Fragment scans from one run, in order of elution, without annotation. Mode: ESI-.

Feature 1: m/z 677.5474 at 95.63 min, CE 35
m/z 440.384 intensidad 10, m/z 505.864 intensidad 17, m/z 557.351 intensidad 17, m/z 584.213 intensidad 10
m/z 591.611 intensidad 16, m/z 603.679 intensidad 11, m/z 609.459 intensidad 16, m/z 613.709 intensidad 11
m/z 615.818 intensidad 47, m/z 619.735 intensidad 13, m/z 631.228 intensidad 22, m/z 631.939 intensidad 16
m/z 633.644 intensidad 51, m/z 634.939 intensidad 11, m/z 640.953 intensidad 11, m/z 641.945 intensidad 24
m/z 658.589 intensidad 20, m/z 659.572 intensidad 100

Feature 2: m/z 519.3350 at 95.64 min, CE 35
m/z 265.119 intensidad 12, m/z 266.110 intensidad 4, m/z 459.221 intensidad 3, m/z 465.267 intensidad 5
m/z 475.332 intensidad 35, m/z 476.351 intensidad 11, m/z 499.201 intensidad 3, m/z 501.350 intensidad 100
m/z 502.392 intensidad 36, m/z 503.427 intensidad 35, m/z 504.466 intensidad 15, m/z 510.374 intensidad 2

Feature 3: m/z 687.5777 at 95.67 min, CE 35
m/z 281.255 intensidad 3, m/z 627.644 intensidad 3, m/z 641.044 intensidad 8, m/z 641.752 intensidad 100
m/z 643.545 intensidad 5, m/z 664.674 intensidad 2, m/z 669.023 intensidad 12, m/z 670.836 intensidad 4

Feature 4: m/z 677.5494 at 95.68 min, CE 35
m/z 443.526 intensidad 8, m/z 467.987 intensidad 6, m/z 477.755 intensidad 8, m/z 589.774 intensidad 7
m/z 593.076 intensidad 16, m/z 609.630 intensidad 8, m/z 613.101 intensidad 19, m/z 615.767 intensidad 58
m/z 617.463 intensidad 12, m/z 619.394 intensidad 7, m/z 631.642 intensidad 11, m/z 632.752 intensidad 6
m/z 633.536 intensidad 27, m/z 639.654 intensidad 17, m/z 641.658 intensidad 15, m/z 656.892 intensidad 10
m/z 659.364 intensidad 100, m/z 660.374 intensidad 8

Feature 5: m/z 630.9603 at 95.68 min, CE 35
m/z 227.095 intensidad 10, m/z 261.298 intensidad 12, m/z 331.110 intensidad 25, m/z 379.234 intensidad 10
m/z 381.117 intensidad 12, m/z 430.928 intensidad 19, m/z 434.342 intensidad 9, m/z 562.915 intensidad 16
m/z 571.404 intensidad 15, m/z 584.594 intensidad 32, m/z 585.286 intensidad 24, m/z 586.725 intensidad 41
m/z 597.253 intensidad 21, m/z 601.549 intensidad 16, m/z 604.427 intensidad 12, m/z 611.133 intensidad 30
m/z 612.501 intensidad 100, m/z 613.607 intensidad 48

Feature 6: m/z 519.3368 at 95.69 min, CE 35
m/z 265.026 intensidad 16, m/z 266.057 intensidad 6, m/z 459.389 intensidad 3, m/z 463.462 intensidad 4
m/z 475.254 intensidad 38, m/z 476.395 intensidad 10, m/z 477.503 intensidad 3, m/z 498.938 intensidad 3
m/z 501.406 intensidad 100, m/z 502.362 intensidad 42, m/z 503.336 intensidad 44, m/z 504.508 intensidad 14

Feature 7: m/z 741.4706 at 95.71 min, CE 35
m/z 277.334 intensidad 12, m/z 279.190 intensidad 3, m/z 410.488 intensidad 2, m/z 413.212 intensidad 2
m/z 505.345 intensidad 100, m/z 695.330 intensidad 3, m/z 697.241 intensidad 2, m/z 697.845 intensidad 3
m/z 722.872 intensidad 2

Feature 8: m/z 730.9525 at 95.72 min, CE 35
m/z 219.155 intensidad 19, m/z 280.837 intensidad 28, m/z 331.129 intensidad 65, m/z 380.965 intensidad 26
m/z 531.135 intensidad 52, m/z 581.028 intensidad 32, m/z 611.166 intensidad 20, m/z 669.122 intensidad 31
m/z 684.210 intensidad 100, m/z 684.907 intensidad 19, m/z 685.748 intensidad 36, m/z 687.353 intensidad 36
m/z 688.074 intensidad 21, m/z 694.423 intensidad 27, m/z 712.506 intensidad 55, m/z 713.322 intensidad 58
m/z 715.132 intensidad 19, m/z 715.843 intensidad 20

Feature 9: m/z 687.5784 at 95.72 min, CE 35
m/z 573.611 intensidad 3, m/z 626.859 intensidad 5, m/z 640.974 intensidad 4, m/z 641.586 intensidad 100
m/z 642.211 intensidad 3, m/z 643.679 intensidad 3, m/z 669.136 intensidad 15, m/z 670.089 intensidad 5
m/z 671.626 intensidad 3, m/z 679.003 intensidad 3

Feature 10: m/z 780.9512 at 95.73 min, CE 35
m/z 268.967 intensidad 9, m/z 281.134 intensidad 9, m/z 431.174 intensidad 13, m/z 435.898 intensidad 6
m/z 469.509 intensidad 6, m/z 653.551 intensidad 6, m/z 676.908 intensidad 7, m/z 678.154 intensidad 7
m/z 691.035 intensidad 6, m/z 734.338 intensidad 18, m/z 735.416 intensidad 11, m/z 736.495 intensidad 15
m/z 737.550 intensidad 11, m/z 744.496 intensidad 20, m/z 760.877 intensidad 18, m/z 762.555 intensidad 100
m/z 763.663 intensidad 35, m/z 771.716 intensidad 7

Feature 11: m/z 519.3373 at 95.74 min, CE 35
m/z 265.089 intensidad 7, m/z 425.290 intensidad 2, m/z 457.215 intensidad 3, m/z 463.402 intensidad 4
m/z 465.048 intensidad 4, m/z 475.250 intensidad 32, m/z 476.357 intensidad 11, m/z 477.297 intensidad 3
m/z 501.387 intensidad 100, m/z 502.411 intensidad 25, m/z 503.340 intensidad 35, m/z 504.490 intensidad 17

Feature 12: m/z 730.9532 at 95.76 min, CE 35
m/z 269.020 intensidad 30, m/z 280.934 intensidad 48, m/z 319.001 intensidad 23, m/z 331.211 intensidad 29
m/z 354.269 intensidad 35, m/z 381.173 intensidad 46, m/z 431.070 intensidad 28, m/z 559.265 intensidad 25
m/z 662.434 intensidad 49, m/z 663.942 intensidad 20, m/z 670.791 intensidad 41, m/z 684.190 intensidad 54
m/z 684.990 intensidad 64, m/z 694.378 intensidad 29, m/z 702.263 intensidad 23, m/z 712.540 intensidad 100
m/z 713.575 intensidad 76, m/z 729.349 intensidad 24

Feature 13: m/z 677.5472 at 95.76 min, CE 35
m/z 421.447 intensidad 8, m/z 441.254 intensidad 9, m/z 461.111 intensidad 9, m/z 478.518 intensidad 8
m/z 592.967 intensidad 10, m/z 599.511 intensidad 11, m/z 613.152 intensidad 30, m/z 615.674 intensidad 26
m/z 617.147 intensidad 10, m/z 630.875 intensidad 11, m/z 633.598 intensidad 40, m/z 640.669 intensidad 10
m/z 641.584 intensidad 18, m/z 647.532 intensidad 8, m/z 656.918 intensidad 21, m/z 659.011 intensidad 48
m/z 659.703 intensidad 100, m/z 660.318 intensidad 20

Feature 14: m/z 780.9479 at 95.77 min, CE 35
m/z 280.929 intensidad 8, m/z 331.209 intensidad 12, m/z 380.918 intensidad 8, m/z 431.052 intensidad 8
m/z 495.244 intensidad 15, m/z 531.038 intensidad 7, m/z 578.562 intensidad 8, m/z 581.133 intensidad 8
m/z 674.485 intensidad 12, m/z 721.662 intensidad 8, m/z 734.379 intensidad 12, m/z 736.495 intensidad 10
m/z 737.450 intensidad 7, m/z 740.867 intensidad 13, m/z 742.294 intensidad 12, m/z 761.201 intensidad 26
m/z 762.460 intensidad 100, m/z 763.427 intensidad 14

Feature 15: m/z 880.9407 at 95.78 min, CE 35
m/z 269.242 intensidad 28, m/z 281.271 intensidad 35, m/z 331.009 intensidad 68, m/z 367.660 intensidad 33
m/z 381.015 intensidad 50, m/z 480.974 intensidad 55, m/z 490.540 intensidad 39, m/z 493.848 intensidad 33
m/z 522.655 intensidad 33, m/z 526.192 intensidad 29, m/z 631.099 intensidad 60, m/z 736.038 intensidad 46
m/z 794.405 intensidad 30, m/z 820.461 intensidad 100, m/z 834.583 intensidad 59, m/z 843.658 intensidad 33
m/z 862.644 intensidad 98, m/z 863.351 intensidad 100

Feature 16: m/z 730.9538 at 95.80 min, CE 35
m/z 281.216 intensidad 47, m/z 330.939 intensidad 65, m/z 368.989 intensidad 62, m/z 381.208 intensidad 42
m/z 479.248 intensidad 43, m/z 495.456 intensidad 36, m/z 531.084 intensidad 60, m/z 595.590 intensidad 25
m/z 629.993 intensidad 21, m/z 643.466 intensidad 31, m/z 654.231 intensidad 21, m/z 661.967 intensidad 33
m/z 687.238 intensidad 52, m/z 711.446 intensidad 37, m/z 712.484 intensidad 100, m/z 713.356 intensidad 36
m/z 714.165 intensidad 40, m/z 715.733 intensidad 58

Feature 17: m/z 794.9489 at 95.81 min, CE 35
m/z 464.201 intensidad 6, m/z 538.409 intensidad 3, m/z 730.988 intensidad 69, m/z 748.548 intensidad 100
m/z 750.692 intensidad 3, m/z 775.051 intensidad 3, m/z 776.486 intensidad 4

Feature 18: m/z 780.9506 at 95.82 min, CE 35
m/z 280.945 intensidad 15, m/z 381.059 intensidad 12, m/z 419.027 intensidad 7, m/z 422.225 intensidad 7
m/z 449.845 intensidad 8, m/z 480.825 intensidad 8, m/z 495.211 intensidad 8, m/z 512.492 intensidad 7
m/z 537.555 intensidad 14, m/z 606.542 intensidad 7, m/z 623.569 intensidad 8, m/z 720.928 intensidad 8
m/z 734.846 intensidad 39, m/z 736.529 intensidad 15, m/z 737.318 intensidad 14, m/z 744.560 intensidad 9
m/z 762.500 intensidad 100, m/z 763.486 intensidad 40

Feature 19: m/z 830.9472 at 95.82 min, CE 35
m/z 331.221 intensidad 7, m/z 406.150 intensidad 10, m/z 413.116 intensidad 13, m/z 481.256 intensidad 11
m/z 553.492 intensidad 16, m/z 555.305 intensidad 7, m/z 577.438 intensidad 14, m/z 593.865 intensidad 9
m/z 770.320 intensidad 19, m/z 776.806 intensidad 19, m/z 784.418 intensidad 100, m/z 785.722 intensidad 15
m/z 787.555 intensidad 11, m/z 792.517 intensidad 31, m/z 812.321 intensidad 22, m/z 812.943 intensidad 12
m/z 814.007 intensidad 8, m/z 815.792 intensidad 9

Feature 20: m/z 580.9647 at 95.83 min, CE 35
m/z 281.019 intensidad 36, m/z 319.010 intensidad 15, m/z 331.125 intensidad 11, m/z 381.145 intensidad 24
m/z 435.356 intensidad 11, m/z 483.385 intensidad 13, m/z 495.230 intensidad 11, m/z 506.014 intensidad 20
m/z 512.874 intensidad 19, m/z 518.578 intensidad 26, m/z 519.518 intensidad 17, m/z 534.201 intensidad 16
m/z 535.457 intensidad 48, m/z 536.553 intensidad 45, m/z 537.325 intensidad 27, m/z 545.553 intensidad 14
m/z 562.576 intensidad 100, m/z 563.577 intensidad 61

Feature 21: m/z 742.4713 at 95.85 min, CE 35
m/z 277.205 intensidad 13, m/z 279.189 intensidad 2, m/z 412.258 intensidad 34, m/z 413.210 intensidad 5
m/z 487.189 intensidad 4, m/z 505.281 intensidad 100, m/z 506.327 intensidad 47, m/z 667.338 intensidad 3
m/z 696.200 intensidad 4, m/z 697.462 intensidad 14, m/z 698.590 intensidad 14, m/z 724.208 intensidad 11

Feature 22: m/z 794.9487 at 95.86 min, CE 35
m/z 420.283 intensidad 3, m/z 464.205 intensidad 3, m/z 537.445 intensidad 2, m/z 730.877 intensidad 68
m/z 748.457 intensidad 100, m/z 750.830 intensidad 2, m/z 775.016 intensidad 2, m/z 776.453 intensidad 5

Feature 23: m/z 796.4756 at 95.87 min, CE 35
m/z 548.510 intensidad 3, m/z 550.617 intensidad 5, m/z 580.216 intensidad 5, m/z 581.560 intensidad 5
m/z 588.591 intensidad 4, m/z 675.772 intensidad 4, m/z 728.252 intensidad 4, m/z 731.082 intensidad 10
m/z 731.933 intensidad 100, m/z 736.638 intensidad 5, m/z 738.607 intensidad 5, m/z 750.533 intensidad 76
m/z 751.377 intensidad 7, m/z 752.634 intensidad 6, m/z 758.126 intensidad 3, m/z 776.153 intensidad 5
m/z 778.255 intensidad 24, m/z 791.683 intensidad 4

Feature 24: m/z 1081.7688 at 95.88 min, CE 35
m/z 351.708 intensidad 7, m/z 565.117 intensidad 3, m/z 603.346 intensidad 4, m/z 749.325 intensidad 10
m/z 750.540 intensidad 100, m/z 751.596 intensidad 53, m/z 779.796 intensidad 8, m/z 842.634 intensidad 4
m/z 881.050 intensidad 4, m/z 933.719 intensidad 3, m/z 1007.174 intensidad 8, m/z 1011.820 intensidad 3
m/z 1036.341 intensidad 7, m/z 1037.717 intensidad 13, m/z 1041.823 intensidad 3, m/z 1064.464 intensidad 7

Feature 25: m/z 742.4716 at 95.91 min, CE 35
m/z 277.274 intensidad 15, m/z 279.255 intensidad 2, m/z 412.277 intensidad 39, m/z 414.116 intensidad 2
m/z 505.301 intensidad 100, m/z 506.289 intensidad 44, m/z 667.684 intensidad 2, m/z 697.729 intensidad 2
m/z 724.034 intensidad 8, m/z 724.731 intensidad 3

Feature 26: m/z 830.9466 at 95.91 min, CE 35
m/z 280.827 intensidad 33, m/z 299.344 intensidad 21, m/z 331.262 intensidad 38, m/z 431.073 intensidad 32
m/z 500.343 intensidad 25, m/z 553.396 intensidad 22, m/z 582.211 intensidad 26, m/z 638.058 intensidad 19
m/z 645.362 intensidad 31, m/z 732.633 intensidad 18, m/z 763.461 intensidad 22, m/z 770.475 intensidad 48
m/z 776.570 intensidad 100, m/z 784.544 intensidad 58, m/z 787.249 intensidad 22, m/z 801.372 intensidad 29
m/z 810.997 intensidad 66, m/z 815.846 intensidad 22

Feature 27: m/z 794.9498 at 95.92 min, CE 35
m/z 533.649 intensidad 2, m/z 537.558 intensidad 3, m/z 538.426 intensidad 4, m/z 730.966 intensidad 100
m/z 748.504 intensidad 31, m/z 750.388 intensidad 5, m/z 751.114 intensidad 2, m/z 754.972 intensidad 2
m/z 774.930 intensidad 3, m/z 776.843 intensidad 6

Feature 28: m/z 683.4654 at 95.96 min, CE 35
m/z 253.258 intensidad 8, m/z 255.259 intensidad 39, m/z 261.958 intensidad 6, m/z 277.304 intensidad 100
m/z 423.261 intensidad 13, m/z 445.202 intensidad 6, m/z 499.266 intensidad 5, m/z 581.584 intensidad 10
m/z 623.847 intensidad 7, m/z 625.535 intensidad 5, m/z 638.353 intensidad 9, m/z 639.683 intensidad 5
m/z 647.267 intensidad 7, m/z 662.959 intensidad 7, m/z 664.451 intensidad 15, m/z 665.245 intensidad 15
m/z 665.916 intensidad 9, m/z 667.363 intensidad 10

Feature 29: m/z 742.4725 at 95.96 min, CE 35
m/z 277.271 intensidad 14, m/z 278.286 intensidad 4, m/z 412.253 intensidad 34, m/z 413.305 intensidad 2
m/z 505.294 intensidad 100, m/z 506.375 intensidad 55, m/z 698.347 intensidad 2, m/z 723.417 intensidad 2
m/z 724.474 intensidad 8

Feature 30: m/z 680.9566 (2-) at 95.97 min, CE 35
m/z 251.111 intensidad 16, m/z 277.238 intensidad 13, m/z 280.949 intensidad 14, m/z 330.902 intensidad 15
m/z 381.098 intensidad 12, m/z 431.140 intensidad 15, m/z 480.764 intensidad 11, m/z 552.505 intensidad 12
m/z 600.696 intensidad 12, m/z 612.415 intensidad 18, m/z 619.178 intensidad 30, m/z 621.395 intensidad 12
m/z 634.254 intensidad 41, m/z 636.395 intensidad 63, m/z 638.698 intensidad 21, m/z 641.010 intensidad 11
m/z 644.703 intensidad 12, m/z 663.064 intensidad 100

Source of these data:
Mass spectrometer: LTQ-FT (Thermo Fisher Scientific)
Sample: blank or medium control
Project: LC-MS analysis of parsley
Repository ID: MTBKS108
